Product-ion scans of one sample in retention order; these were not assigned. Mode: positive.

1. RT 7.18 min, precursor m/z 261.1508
259.117=1000
154.166=403
227.881=356
203.084=342
98.863=336
155.109=336
208.943=329
156.988=322
253.798=309
259.056=309
181.095=302
183.023=282
243.144=268
125.871=262
175.077=255
157.203=248
171.154=248
162.002=242

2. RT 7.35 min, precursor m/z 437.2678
136.070=1000
174.035=876
321.186=719
412.859=696
311.105=685
400.302=674
301.806=663
435.737=663
245.983=652
435.683=652
344.723=640
374.680=629
409.340=596
195.081=584
352.175=573
381.988=573
311.154=562
357.059=562
379.685=562
385.825=562
241.079=539
429.928=539

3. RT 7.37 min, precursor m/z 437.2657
435.220=1000
114.087=986
343.184=900
391.913=886
427.146=857
91.056=843
386.123=828
387.199=828
391.834=800
434.218=800
298.785=786
393.167=786
422.182=786
217.088=757
334.836=757
289.098=743
132.111=714
241.106=714
333.679=700
429.899=700
435.196=700
265.117=686

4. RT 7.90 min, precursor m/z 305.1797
245.897=1000
207.114=849
298.840=833
279.704=788
128.075=743
204.092=743
212.125=727
285.273=682
107.064=667
199.110=652
230.103=652
281.917=652
99.049=637
247.061=637
268.912=637
277.166=637
127.886=621
155.057=621
208.960=621
224.090=621
285.179=621
129.099=591

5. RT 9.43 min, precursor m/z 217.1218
161.938=1000
157.029=982
194.939=926
171.119=741
157.963=722

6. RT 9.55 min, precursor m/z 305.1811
263.905=1000
219.927=726
280.872=667
303.184=643
264.900=619
205.126=560
229.890=548
172.088=536
284.921=524
281.879=500
130.093=488
175.122=488
202.991=488
209.822=476
245.890=476
248.930=476
288.182=476
130.048=464
169.114=464
197.891=464
278.305=464
116.987=441

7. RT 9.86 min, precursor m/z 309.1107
263.078=1000
291.075=665
307.162=361
206.083=353
235.080=313
180.092=304
236.025=272
281.092=272
211.185=237
264.083=237
247.894=232
265.269=214
181.865=210
290.358=210
245.074=205
162.932=201
237.075=196
120.083=192
291.135=187
307.098=187
136.080=183
187.997=183

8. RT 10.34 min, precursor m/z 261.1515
143.998=1000
142.973=542
204.967=533
155.928=458
228.910=458
143.972=439
154.896=411
214.924=411
135.116=402
197.830=355
145.901=346
148.072=346
101.884=327

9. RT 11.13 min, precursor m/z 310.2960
229.275=1000
165.923=727
266.194=697
128.069=606
270.099=606
270.858=576

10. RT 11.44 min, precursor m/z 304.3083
256.264=1000
265.912=722
291.117=655
257.266=644
260.115=611
271.924=611
204.085=578
199.204=567
251.316=555
116.041=533
193.905=533
181.924=522
232.013=522
57.964=511
185.044=500
204.933=489
115.047=478
183.987=467
227.882=467
300.119=467
302.169=467
244.009=455

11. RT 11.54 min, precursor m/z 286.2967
268.265=1000
269.267=253
176.937=107
265.037=96
68.027=93
244.994=86
250.150=86
268.101=85
181.927=83
200.051=83
238.899=80
251.212=80
113.057=78
100.077=77
199.885=77
135.122=75
179.176=72
186.088=70
233.961=70
254.176=69
270.260=67
115.090=66

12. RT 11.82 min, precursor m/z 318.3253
316.321=1000
300.290=651
282.279=321
301.291=240
264.265=133
284.277=116
299.816=82
302.240=82
224.032=81
247.228=81
255.237=81
260.748=81
238.255=80
251.947=78
270.278=77
221.015=75
256.270=74
265.255=74
258.811=72
163.843=71
95.083=69
283.268=69

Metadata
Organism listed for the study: Microbial and fungal isolates from lichen
Instrument: maXis
Run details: material: agar culture extract
Data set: Lichen isolates
